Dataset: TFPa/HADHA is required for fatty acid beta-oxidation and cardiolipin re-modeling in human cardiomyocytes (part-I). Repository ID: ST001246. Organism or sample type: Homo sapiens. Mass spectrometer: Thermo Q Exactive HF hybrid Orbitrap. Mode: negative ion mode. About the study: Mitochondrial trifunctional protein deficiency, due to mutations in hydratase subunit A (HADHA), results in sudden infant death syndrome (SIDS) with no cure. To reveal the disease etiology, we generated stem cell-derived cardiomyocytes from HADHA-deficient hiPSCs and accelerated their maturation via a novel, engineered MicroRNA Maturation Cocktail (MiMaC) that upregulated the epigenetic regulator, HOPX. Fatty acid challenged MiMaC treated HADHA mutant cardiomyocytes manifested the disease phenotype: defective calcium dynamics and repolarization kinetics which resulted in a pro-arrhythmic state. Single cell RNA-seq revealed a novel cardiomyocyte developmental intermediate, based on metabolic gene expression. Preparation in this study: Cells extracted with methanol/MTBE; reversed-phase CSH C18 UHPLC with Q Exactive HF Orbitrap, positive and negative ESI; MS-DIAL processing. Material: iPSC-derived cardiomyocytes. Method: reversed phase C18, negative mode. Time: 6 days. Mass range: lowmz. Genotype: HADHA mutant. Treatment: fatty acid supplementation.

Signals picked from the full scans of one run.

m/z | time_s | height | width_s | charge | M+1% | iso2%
134.8639 | 1 | 7.9e5 | 2 | - | - | -
125.8990 | 2 | 4.8e5 | 4 | - | - | -
203.8684 | 2 | 2.7e5 | 2 | - | - | -
187.8603 | 2 | 5.6e5 | 3 | - | - | -
230.9801 | 2 | 1.7e5 | 8 | - | - | -
257.8192 | 4 | 6.5e5 | 8 | - | - | -
177.8440 | 4 | 2.0e5 | 8 | - | - | -
158.8700 | 4 | 1.8e5 | 5 | - | - | -
199.8044 | 4 | 1.4e5 | 9 | - | - | -
101.9325 | 4 | 1.2e5 | 2 | - | - | -
100.9324 | 4 | 9.2e5 | 3 | - | - | -
115.9195 | 4 | 4.9e5 | 2 | - | - | -
144.9148 | 4 | 2.8e5 | 8 | 1 | 11 | -
197.8074 | 4 | 2.7e5 | 8 | - | - | -
144.9224 | 4 | 2.5e5 | 5 | - | - | -
135.9013 | 4 | 2.2e5 | 8 | - | - | -
494.1064 | 4 | 1.8e5 | 8 | 1 | 15 | -
141.9201 | 4 | 1.2e5 | 8 | - | - | -
187.9047 | 4 | 1.1e5 | 8 | - | - | -
181.8372 | 4 | 1.1e5 | 7 | - | - | -
136.8905 | 5 | 6.9e5 | 5 | - | - | -
255.8222 | 5 | 5.7e5 | 9 | - | - | -
135.8937 | 5 | 2.5e5 | 5 | - | - | -
179.8409 | 5 | 2.0e5 | 8 | - | - | -
201.9057 | 5 | 1.8e5 | 7 | - | - | -
160.8674 | 5 | 1.4e5 | 6 | - | - | -
161.9127 | 5 | 1.4e5 | 5 | - | - | -
119.9232 | 5 | 1.1e5 | 4 | - | - | -
344.8853 | 5 | 1.1e5 | 4 | - | - | -
117.9275 | 5 | 4.7e5 | 8 | - | - | -
171.9097 | 5 | 2.5e5 | 11 | - | - | -
114.9330 | 5 | 2.2e5 | 5 | - | - | -
259.8160 | 5 | 2.0e5 | 7 | - | - | -
492.1095 | 5 | 1.8e5 | 5 | - | - | -
159.9383 | 5 | 1.6e5 | 4 | - | - | -
216.8533 | 5 | 1.5e5 | 4 | - | - | -
132.8991 | 5 | 1.4e5 | 4 | - | - | -
155.8647 | 5 | 1.2e5 | 9 | - | - | -
118.9230 | 5 | 7.5e5 | 4 | - | - | -
195.8102 | 5 | 2.4e5 | 7 | - | - | -
100.9324 | 6 | 9.3e5 | 9 | - | - | -
194.9054 | 6 | 2.7e5 | 5 | - | - | -
100.9247 | 6 | 1.4e5 | 8 | - | - | -
212.0216 | 6 | 3.5e5 | 8 | - | - | -
153.8676 | 6 | 2.2e5 | 7 | - | - | -
150.8886 | 6 | 1.5e5 | 5 | - | - | -
283.9689 | 6 | 1.2e5 | 13 | - | - | -
119.9458 | 10 | 4.8e5 | 4 | - | - | -
212.0151 | 10 | 4.2e5 | 6 | - | - | -
115.9195 | 10 | 3.4e5 | 14 | - | - | -
116.9333 | 11 | 7.9e5 | 4 | - | - | -
118.0399 | 11 | 5.1e5 | 8 | - | - | -
134.8938 | 11 | 8.7e5 | 2 | - | - | -
127.0004 | 11 | 6.3e5 | 3 | - | - | -
127.0004 | 13 | 6.2e5 | 3 | - | - | -
122.0348 | 14 | 2.1e5 | 8 | - | - | -
212.0489 | 14 | 1.5e5 | 5 | - | - | -
127.0001 | 16 | 7.1e5 | 4 | - | - | -
118.0399 | 17 | 4.7e5 | 8 | - | - | -
222.9365 | 17 | 1.1e5 | 7 | - | - | -
243.9532 | 19 | 1.2e5 | 12 | - | - | -
212.0212 | 19 | 3.8e5 | 3 | - | - | -
246.9813 | 19 | 1.6e5 | 10 | - | - | -
116.9333 | 19 | 3.4e5 | 5 | - | - | -
143.9146 | 20 | 1.0e6 | 3 | - | - | -
159.9746 | 20 | 1.7e5 | 12 | - | - | -
259.8160 | 21 | 5.1e5 | 2 | - | - | -
177.8440 | 21 | 4.0e5 | 2 | - | - | -
494.1060 | 21 | 3.5e5 | 1 | - | - | -
269.0304 | 21 | 3.1e5 | 2 | - | - | -
179.8400 | 22 | 8.3e5 | 3 | - | - | -
266.8038 | 22 | 6.1e5 | 1 | - | - | -
210.8421 | 22 | 4.5e5 | 1 | - | - | -
169.8330 | 22 | 3.1e5 | 3 | - | - | -
268.8010 | 22 | 1.1e6 | 1 | - | - | -
328.1766 | 22 | 1.0e6 | 1 | - | - | -
288.1817 | 22 | 1.0e6 | 2 | - | - | -
367.2440 | 22 | 1.0e6 | 2 | 1 | 16 | 32
132.8990 | 22 | 9.9e5 | 2 | - | - | -
260.1503 | 22 | 9.0e5 | 1 | - | - | -
286.1662 | 22 | 9.0e5 | 2 | - | - | -
396.2160 | 22 | 8.2e5 | 1 | - | - | -
312.1815 | 22 | 7.4e5 | 2 | - | - | -
308.0989 | 22 | 7.3e5 | 1 | - | - | -
161.8414 | 22 | 7.1e5 | 2 | - | - | -
137.8907 | 22 | 6.8e5 | 2 | - | - | -
372.2029 | 22 | 6.8e5 | 1 | - | - | -
187.8603 | 22 | 6.7e5 | 2 | - | - | -
154.8679 | 22 | 6.7e5 | 2 | - | - | -
419.2035 | 22 | 6.4e5 | 1 | - | - | -
158.8457 | 22 | 6.0e5 | 2 | - | - | -
171.9461 | 22 | 5.8e5 | 2 | - | - | -
163.8385 | 22 | 5.6e5 | 1 | - | - | -
121.9428 | 22 | 5.0e5 | 2 | - | - | -
150.8856 | 22 | 4.6e5 | 2 | - | - | -
216.1237 | 22 | 4.5e5 | 1 | - | - | -
394.2006 | 22 | 4.5e5 | 1 | - | - | -
460.1647 | 22 | 4.4e5 | 2 | - | - | -
180.8588 | 22 | 4.1e5 | 2 | - | - | -
152.8827 | 22 | 4.1e5 | 2 | - | - | -
189.8572 | 22 | 3.7e5 | 2 | - | - | -
178.8581 | 22 | 3.6e5 | 2 | - | - | -
392.1849 | 22 | 3.5e5 | 2 | - | - | -
366.1691 | 22 | 3.5e5 | 1 | - | - | -
440.1654 | 22 | 3.4e5 | 2 | - | - | -
174.8601 | 22 | 2.8e5 | 2 | - | - | -
350.1744 | 22 | 2.7e5 | 2 | - | - | -
161.9127 | 22 | 2.5e5 | 1 | - | - | -
167.8358 | 22 | 2.2e5 | 3 | - | - | -
151.8732 | 22 | 1.9e5 | 2 | - | - | -
211.0972 | 22 | 1.5e5 | 1 | - | - | -
141.8670 | 22 | 1.3e5 | 2 | - | - | -
368.0748 | 22 | 1.3e5 | 3 | - | - | -
110.9745 | 22 | 1.1e6 | 2 | - | - | -
242.0515 | 22 | 1.0e6 | 3 | - | - | -
183.8475 | 22 | 7.1e5 | 2 | - | - | -
146.9073 | 22 | 4.1e5 | 5 | - | - | -
197.0310 | 22 | 3.9e5 | 2 | - | - | -
411.0077 | 22 | 3.6e5 | 2 | - | - | -
115.0389 | 22 | 3.3e5 | 3 | - | - | -
115.0025 | 22 | 3.2e5 | 2 | - | - | -
258.1712 | 22 | 2.9e5 | 2 | - | - | -
344.2079 | 22 | 2.8e5 | 2 | - | - | -
178.8796 | 22 | 2.1e5 | 2 | - | - | -
230.9966 | 23 | 7.9e5 | 2 | - | - | -
388.2705 | 23 | 7.5e5 | 2 | - | - | -
289.1016 | 23 | 7.2e5 | 2 | - | - | -
365.1176 | 23 | 6.5e5 | 2 | 1 | 18 | -
172.9906 | 23 | 5.8e5 | 2 | - | - | -
344.2442 | 23 | 5.7e5 | 2 | - | - | -
390.1593 | 23 | 5.7e5 | 2 | - | - | -
260.9802 | 23 | 4.7e5 | 2 | - | - | -
372.2392 | 23 | 3.7e5 | 2 | - | - | -
133.9906 | 23 | 3.4e5 | 2 | - | - | -
386.2549 | 23 | 3.1e5 | 2 | - | - | -
129.0546 | 23 | 3.1e5 | 4 | - | - | -
340.2130 | 23 | 2.7e5 | 2 | - | - | -
371.0627 | 23 | 2.0e5 | 2 | - | - | -
370.2233 | 23 | 1.3e5 | 2 | - | - | -
113.0231 | 23 | 7.4e5 | 1 | - | - | -
276.0772 | 23 | 7.2e5 | 2 | - | - | -
426.9681 | 23 | 6.0e5 | 2 | - | - | -
543.1654 | 23 | 4.0e5 | 2 | - | - | -
457.1373 | 23 | 3.7e5 | 2 | - | - | -
296.0835 | 23 | 3.4e5 | 2 | - | - | -
433.0171 | 23 | 3.1e5 | 2 | - | - | -
307.0843 | 23 | 2.7e5 | 2 | - | - | -
159.9382 | 23 | 1.5e5 | 3 | - | - | -
212.0996 | 23 | 1.5e5 | 4 | - | - | -
148.9055 | 23 | 1.4e5 | 3 | - | - | -
155.0704 | 23 | 1.4e5 | 5 | - | - | -
227.0541 | 24 | 1.0e6 | 2 | - | - | -
212.1316 | 24 | 7.8e5 | 19 | - | - | -
106.0398 | 24 | 7.4e5 | 14 | - | - | -
407.1177 | 24 | 6.6e5 | 1 | - | - | -
160.9345 | 24 | 5.2e5 | 3 | - | - | -
186.1128 | 24 | 3.6e5 | 2 | - | - | -
292.0722 | 24 | 3.3e5 | 1 | - | - | -
379.0825 | 24 | 2.7e5 | 2 | - | - | -
241.0289 | 24 | 2.2e5 | 2 | - | - | -
209.0662 | 24 | 8.5e5 | 3 | - | - | -
356.1160 | 24 | 7.9e5 | 3 | - | - | -
243.0620 | 24 | 7.7e5 | 3 | - | - | -
131.0337 | 24 | 7.3e5 | 2 | - | - | -
118.0398 | 24 | 6.9e5 | 3 | - | - | -
117.0181 | 24 | 6.4e5 | 1 | - | - | -
173.0810 | 24 | 5.7e5 | 2 | - | - | -
205.0519 | 24 | 5.4e5 | 4 | - | - | -
227.2013 | 24 | 5.0e5 | 3 | - | - | -
519.3169 | 24 | 4.4e5 | 1 | - | - | -
149.0445 | 24 | 3.9e5 | 2 | - | - | -
156.0557 | 24 | 2.4e5 | 2 | - | - | -
159.1017 | 24 | 2.1e5 | 3 | - | - | -
125.0232 | 24 | 1.5e5 | 3 | - | - | -
200.1285 | 24 | 1.5e5 | 2 | - | - | -
268.1036 | 25 | 8.5e5 | 2 | - | - | -
344.1352 | 25 | 5.1e5 | 4 | - | - | -
463.3280 | 25 | 3.8e5 | 2 | - | - | -
214.1443 | 25 | 3.6e5 | 3 | - | - | -
111.0187 | 25 | 3.5e5 | 3 | - | - | -
211.0821 | 25 | 3.3e5 | 3 | - | - | -
117.0446 | 25 | 2.0e5 | 3 | - | - | -
204.0555 | 25 | 1.8e5 | 3 | - | - | -
183.0667 | 25 | 1.7e5 | 2 | - | - | -
115.0290 | 25 | 1.6e5 | 1 | - | - | -
146.0349 | 25 | 1.6e5 | 17 | - | - | -
388.9846 | 25 | 1.1e6 | 1 | - | - | -
485.0031 | 25 | 1.0e6 | 3 | - | - | -
234.9756 | 25 | 1.0e6 | 2 | - | - | -
376.0966 | 25 | 9.8e5 | 1 | - | - | -
171.0266 | 25 | 9.5e5 | 1 | - | - | -
166.0501 | 25 | 8.8e5 | 3 | - | - | -
148.0427 | 25 | 8.5e5 | 3 | - | - | -
230.0467 | 25 | 8.2e5 | 1 | - | - | -
362.0812 | 25 | 8.0e5 | 1 | - | - | -
228.1602 | 25 | 7.8e5 | 2 | - | - | -
344.9791 | 25 | 7.5e5 | 1 | - | - | -
306.9815 | 25 | 6.9e5 | 3 | - | - | -
134.0460 | 25 | 6.7e5 | 2 | - | - | -
263.0972 | 25 | 6.6e5 | 2 | - | - | -
